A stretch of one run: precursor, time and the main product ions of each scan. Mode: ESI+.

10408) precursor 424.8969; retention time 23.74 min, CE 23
#m/e	I
100.0819	999
50.9415	864

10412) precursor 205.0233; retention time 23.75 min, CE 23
#m/e	I
205.0232	999
202.0895	186
157.8046	116
154.1234	91
123.0957	103
116.0647	88
88.9782	113
83.9942	122

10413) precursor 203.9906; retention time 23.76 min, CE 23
#m/e	I
203.9907	999
144.8844	121
89.0286	109
79.9857	130
69.0199	113
60.0763	114

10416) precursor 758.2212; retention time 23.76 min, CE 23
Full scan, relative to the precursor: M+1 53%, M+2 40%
#m/e	I
758.2148	53
538.3732	52
503.1073	695
477.1021	47
429.0891	609
415.0373	537
369.1209	54
359.0286	378
355.0693	511
341.0190	103
299.0616	999
295.1033	129
290.0832	46
281.0516	347
239.0950	237
225.0435	135
221.0847	193
167.0555	78
149.0448	121
90.0987	51
81.9757	46

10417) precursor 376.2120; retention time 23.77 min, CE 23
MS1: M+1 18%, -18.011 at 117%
#m/e	I
153.1742	767
152.9811	777
149.0016	739
102.0787	736
100.9038	999
88.9783	905

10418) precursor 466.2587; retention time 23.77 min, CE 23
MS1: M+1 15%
#m/e	I
399.1368	999
143.0444	830
129.9987	836
80.8984	863
63.0222	953

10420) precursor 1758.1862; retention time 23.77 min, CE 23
#m/e	I
1698.4320	517
534.5316	513
335.0330	483
215.2512	584
208.8390	512
202.0893	999
169.2538	483
156.6099	462

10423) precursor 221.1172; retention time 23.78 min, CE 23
#m/e	I
221.1172	999
125.2024	52
90.9766	306
72.3033	45
66.3451	47
55.9008	48

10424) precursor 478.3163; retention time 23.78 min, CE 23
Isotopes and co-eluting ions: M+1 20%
#m/e	I
327.3795	773
182.8999	757
179.3775	857
173.5974	801
157.6257	693
139.7606	718
138.7656	882
132.2622	704
131.8333	824
94.6677	721
91.5352	999
76.7509	804
73.2722	759

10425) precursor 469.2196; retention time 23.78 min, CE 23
#m/e	I
469.2203	999
302.0584	229
116.0195	218
71.9767	203
53.9974	201

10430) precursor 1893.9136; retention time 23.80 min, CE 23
#m/e	I
1654.5829	578
1348.8748	664
1327.2035	706
1023.0969	687
898.7908	662
817.2791	617
689.2576	810
222.1901	574
202.0894	999
181.0768	607
176.4142	620
175.6922	766

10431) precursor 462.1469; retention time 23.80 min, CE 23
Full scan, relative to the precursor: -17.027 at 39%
#m/e	I
228.9685	999
102.6699	466
97.7759	484
71.8423	484
70.9551	504
62.6729	534
50.4042	554

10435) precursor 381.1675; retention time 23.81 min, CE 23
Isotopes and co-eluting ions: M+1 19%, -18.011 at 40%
#m/e	I
381.1672	999
365.8239	58
233.1501	55
128.0185	48
121.1046	50
108.1459	52

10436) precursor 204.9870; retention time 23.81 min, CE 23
#m/e	I
204.9865	999
130.1532	117
93.0146	99
88.9784	256
56.9576	110

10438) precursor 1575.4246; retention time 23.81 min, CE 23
#m/e	I
1172.2134	183
1006.2045	166
361.3524	160
202.0780	999

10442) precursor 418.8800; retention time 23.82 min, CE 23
#m/e	I
202.0777	999
140.9460	203
133.5508	205
74.5080	210
56.7350	196
56.4439	197
52.3264	186

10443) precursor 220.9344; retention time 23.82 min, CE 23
#m/e	I
202.0776	999
193.1226	251
90.9767	940

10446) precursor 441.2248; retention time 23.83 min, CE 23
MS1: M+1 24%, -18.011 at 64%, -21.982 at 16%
#m/e	I
441.2246	999
409.7873	54
341.3488	49
336.8020	56
318.7922	54
202.0776	350
191.2290	39
101.1379	41
84.0958	44
78.9401	45

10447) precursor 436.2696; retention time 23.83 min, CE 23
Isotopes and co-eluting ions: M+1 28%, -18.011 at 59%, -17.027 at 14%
#m/e	I
219.2003	152
202.0771	999
127.8285	171
107.1449	169
105.1170	210
88.9781	176
50.9816	160
50.9620	145

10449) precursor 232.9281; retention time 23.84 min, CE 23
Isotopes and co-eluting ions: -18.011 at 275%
#m/e	I
203.0851	999
178.9070	565
125.9096	605

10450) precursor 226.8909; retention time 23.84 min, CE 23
#m/e	I
226.8915	267
202.0780	999
184.9577	163
173.7914	162
90.0405	212
52.8982	177

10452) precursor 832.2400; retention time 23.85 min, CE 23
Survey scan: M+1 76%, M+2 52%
#m/e	I
713.1355	88
481.1610	109
429.0893	165
415.0376	189
355.0696	999
299.0623	325
281.0515	152
274.9423	103
254.9242	92
239.0956	133
228.9677	131
221.0845	210
213.0321	89
183.0906	84
149.0451	109
131.0298	95
107.0971	87

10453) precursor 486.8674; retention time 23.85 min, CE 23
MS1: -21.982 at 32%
#m/e	I
228.9662	188
212.9580	157
202.0778	999
140.8255	162
114.0342	162
55.9980	150

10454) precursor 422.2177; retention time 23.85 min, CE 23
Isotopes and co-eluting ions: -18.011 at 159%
#m/e	I
362.8726	237
311.3002	248
230.8011	241
203.0811	351
202.0781	999
141.1306	222
131.8285	246
87.9313	223
79.9567	230
79.0557	199

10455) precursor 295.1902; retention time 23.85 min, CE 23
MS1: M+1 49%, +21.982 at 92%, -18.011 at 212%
#m/e	I
230.9595	244
202.0780	999
164.9207	429
52.0539	230
51.9851	215

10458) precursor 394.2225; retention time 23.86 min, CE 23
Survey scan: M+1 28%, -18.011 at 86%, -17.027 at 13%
#m/e	I
374.7623	509
259.1541	528
202.0896	999
97.0039	490
88.9781	582

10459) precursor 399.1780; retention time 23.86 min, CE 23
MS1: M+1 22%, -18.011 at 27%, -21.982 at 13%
#m/e	I
399.1778	999
322.8325	20
228.9678	24
190.8389	20

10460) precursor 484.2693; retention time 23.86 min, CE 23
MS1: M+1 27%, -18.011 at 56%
#m/e	I
484.2755	999
424.1993	361
250.9300	391
176.9927	377
113.0557	367
75.9471	378
53.0361	364

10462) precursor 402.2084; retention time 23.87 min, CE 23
#m/e	I
326.9915	878
205.0239	980
194.0082	983
89.8625	999
51.9613	844
50.0767	904

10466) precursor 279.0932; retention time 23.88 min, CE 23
#m/e	I
279.0931	999
202.5099	88
186.3619	91
181.9045	85
83.7273	109
79.6173	83
73.4794	91
73.4021	101
60.8035	90
55.5399	79
50.3484	81

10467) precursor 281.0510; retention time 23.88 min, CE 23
#m/e	I
186.9124	904
183.3151	839
171.8625	936
107.3838	763
97.8087	999
92.4977	771
69.4796	789
62.5723	863
58.5127	879

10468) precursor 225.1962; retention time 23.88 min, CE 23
#m/e	I
225.1958	999
221.8438	180

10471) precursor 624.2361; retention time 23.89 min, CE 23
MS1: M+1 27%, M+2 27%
#m/e	I
226.0839	976
199.8996	999
161.8172	943
122.0214	951
106.0579	948

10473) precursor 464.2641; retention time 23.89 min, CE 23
#m/e	I
287.7845	539
228.9630	999
202.8597	457
157.8619	464
133.9465	478

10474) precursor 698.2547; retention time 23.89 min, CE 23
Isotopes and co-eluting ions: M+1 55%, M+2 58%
#m/e	I
664.4554	903
632.5067	896
623.1723	886
550.8850	987
474.8639	915
186.1669	821
170.8578	802
136.9068	802
80.9481	999

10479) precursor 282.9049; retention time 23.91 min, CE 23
#m/e	I
228.9669	999
202.0895	420
178.8782	188
158.0601	199
74.0024	209

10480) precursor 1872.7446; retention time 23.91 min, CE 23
#m/e	I
1149.4181	767
1037.8947	866
683.1764	732
559.3948	999
217.7983	703

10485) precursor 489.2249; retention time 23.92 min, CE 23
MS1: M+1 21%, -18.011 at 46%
#m/e	I
489.2245	999
360.9378	49
357.3459	47
288.2686	52
255.7240	54
202.0896	92
184.1358	52
184.0609	46
168.0635	52
63.0817	47
55.9053	51

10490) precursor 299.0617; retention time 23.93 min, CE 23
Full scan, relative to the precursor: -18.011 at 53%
#m/e	I
289.8884	502
225.1279	999
202.0895	829
152.8501	437
147.8177	526
124.0042	446
64.9438	480

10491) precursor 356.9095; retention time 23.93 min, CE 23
#m/e	I
305.1453	633
228.9651	999
112.8940	672
95.1157	652

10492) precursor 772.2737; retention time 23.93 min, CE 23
#m/e	I
266.4340	999
130.9382	886
125.3581	728
123.5595	778
122.9988	727
80.9479	718

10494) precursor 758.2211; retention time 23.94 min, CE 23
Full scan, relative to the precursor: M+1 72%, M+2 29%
#m/e	I
758.2222	109
503.1077	704
477.9039	65
474.3355	58
429.0888	596
415.0363	450
359.0284	459
358.2926	58
355.0698	606
341.0193	133
313.1147	59
299.0618	999
295.1013	93
281.0509	419
246.2433	58
239.0954	231
228.9658	67
225.0425	129
221.0851	180
167.0562	72
149.0451	132
88.9782	55

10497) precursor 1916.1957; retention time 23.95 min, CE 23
#m/e	I
1881.5847	999
1350.9368	825
1302.4653	889
775.1381	865
492.7379	969
411.4596	866
322.2997	866
267.7161	826
257.6328	937
180.3736	835
160.7141	752

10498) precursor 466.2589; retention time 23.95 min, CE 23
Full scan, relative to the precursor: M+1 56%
#m/e	I
188.8518	915
181.0005	999
92.9863	896
92.9825	968
71.9386	875

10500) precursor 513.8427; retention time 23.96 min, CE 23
#m/e	I
374.1463	999
273.9915	875
235.1899	940
232.2498	882
172.0541	983
62.9274	856
60.9629	839

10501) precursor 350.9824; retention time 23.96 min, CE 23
#m/e	I
282.9055	807
248.5215	390
202.8317	393
157.4202	322
137.2419	369
132.4351	408
124.4165	327
117.5232	334
96.6840	346
90.9767	999
65.7099	342
60.5246	312
52.4961	374
51.8201	350

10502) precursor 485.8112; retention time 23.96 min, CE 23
#m/e	I
372.4874	699
291.3884	689
249.5096	825
228.9627	999
202.5218	695
169.4405	755
150.5479	724
112.4338	708
91.8315	736
81.7092	695
71.3492	759

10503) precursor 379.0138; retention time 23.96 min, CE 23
#m/e	I
289.2613	949
247.1810	999
224.0685	952
143.9319	906
79.0308	805
72.0354	888
64.9181	950
62.0640	918

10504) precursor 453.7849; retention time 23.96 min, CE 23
#m/e	I
432.4632	999
297.1110	813
229.0538	777
216.1503	768
183.0307	855
129.0878	864
116.9463	843
103.0245	828
84.0588	840

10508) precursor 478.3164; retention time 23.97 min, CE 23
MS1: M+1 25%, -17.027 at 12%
#m/e	I
409.0341	788
228.9664	999
197.8243	761
150.8784	759
119.0605	759
103.8742	711
89.8988	726
84.0961	836

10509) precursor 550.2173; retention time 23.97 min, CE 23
#m/e	I
530.8657	555
401.7609	544
367.1166	505
349.1231	553
202.0896	999
108.9773	518

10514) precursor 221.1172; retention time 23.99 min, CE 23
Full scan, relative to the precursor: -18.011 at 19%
#m/e	I
221.1172	999
184.7657	55
160.5907	48
155.2841	53
129.7795	57
109.5133	48
103.3738	45
90.9766	304
89.7821	56
79.7368	43
74.3889	54
64.3227	52
56.4183	61
51.5129	57

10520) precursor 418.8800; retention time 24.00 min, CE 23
#m/e	I
285.6971	654
202.0895	999
106.0247	596
97.8586	656
56.0512	552

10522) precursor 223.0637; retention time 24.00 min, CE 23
#m/e	I
223.0634	999
202.0896	348
194.0084	163
165.0810	150
86.9932	178
71.0286	186

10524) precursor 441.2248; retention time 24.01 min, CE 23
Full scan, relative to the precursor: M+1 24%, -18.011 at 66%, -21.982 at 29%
#m/e	I
441.2244	999
311.8791	36
257.2739	31
71.9151	33

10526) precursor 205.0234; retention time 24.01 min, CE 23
#m/e	I
205.0234	999
202.0896	157
161.0565	84
97.9032	78
70.9657	77

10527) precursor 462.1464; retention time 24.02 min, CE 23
#m/e	I
185.8672	953
108.0226	999
99.0394	975
76.9252	943

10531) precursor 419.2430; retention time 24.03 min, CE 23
#m/e	I
263.7051	169
228.9660	999
208.8504	206
202.0895	284
168.8842	168

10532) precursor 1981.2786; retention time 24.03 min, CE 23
#m/e	I
739.8389	711
571.4686	999
496.4869	799
471.1823	751
387.8481	723
353.8072	679
300.5695	714
295.6622	762
238.3049	714
228.9638	927
225.3495	889

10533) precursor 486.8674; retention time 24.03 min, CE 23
#m/e	I
474.2327	176
440.1111	153
387.9355	156
297.3081	157
294.2083	168
228.9706	592
203.0852	999
162.8687	151
109.9287	173

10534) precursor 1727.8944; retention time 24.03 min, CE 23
#m/e	I
1629.6080	638
1156.3256	604
1152.8837	749
950.9161	687
426.0206	677
338.8973	582
257.6931	630
202.0895	999
173.1998	553
157.4424	663
151.0398	649

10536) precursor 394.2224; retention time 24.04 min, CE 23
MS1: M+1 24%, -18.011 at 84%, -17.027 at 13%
#m/e	I
390.9683	999
389.1880	898
228.9689	968
77.1333	887
60.3446	911
59.4989	944
51.4785	846

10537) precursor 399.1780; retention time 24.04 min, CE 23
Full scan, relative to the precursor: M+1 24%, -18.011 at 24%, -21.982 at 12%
#m/e	I
399.1777	999
372.4140	26
271.9291	24
228.9697	25
204.0056	25
190.9515	24

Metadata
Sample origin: Homo sapiens
Instrument: Thermo Orbitrap Exploris 240
Study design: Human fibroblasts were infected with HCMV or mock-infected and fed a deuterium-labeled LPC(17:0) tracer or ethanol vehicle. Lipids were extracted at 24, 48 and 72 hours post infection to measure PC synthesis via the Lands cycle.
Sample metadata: strain: HFF-hTERT fibroblasts; treatment: HCMV infection (TB40/E-GFP); material: cultured fibroblast cells; time: 48 hours post infection; sample source: Primary human fibroblast cells (HFF)
Study: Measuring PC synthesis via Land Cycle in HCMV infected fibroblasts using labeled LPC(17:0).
